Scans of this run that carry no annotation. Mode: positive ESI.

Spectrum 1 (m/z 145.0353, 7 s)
56.965=33 71.049=29 84.960=999 85.963=21 97.008=45 99.044=137 102.970=234 118.967=21
120.981=120 121.966=119 122.019=555 127.039=27

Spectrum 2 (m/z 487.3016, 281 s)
67.055=76 81.070=117 83.049=59 95.085=169 105.070=67 107.085=102 119.086=103 121.101=97
123.117=64 133.101=67 145.101=113 147.117=109 149.097=66 157.102=69 159.117=81 161.132=71
173.133=91 175.149=79 185.132=120 353.248=74 469.295=70 487.300=999

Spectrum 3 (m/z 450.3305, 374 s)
81.070=89 89.060=79 130.850=69 284.872=85 450.331=999

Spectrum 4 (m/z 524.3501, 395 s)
53.023=31 93.070=74 95.086=103 109.101=83 111.117=39 121.101=74 126.022=52 149.133=42
165.091=83 184.210=42 184.811=40 315.381=47 363.777=54 524.351=999

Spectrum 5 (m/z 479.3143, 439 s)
90.977=67 165.091=125 299.126=74 343.224=155 479.310=999

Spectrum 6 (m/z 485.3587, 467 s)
294.356=27 321.276=225 322.280=37 349.211=99 485.359=999

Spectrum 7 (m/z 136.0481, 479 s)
71.029=866 74.009=422 91.054=913 109.076=843 136.050=999

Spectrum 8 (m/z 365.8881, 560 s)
62.982=184 90.977=184 129.988=999 158.964=49 184.889=80 294.266=46
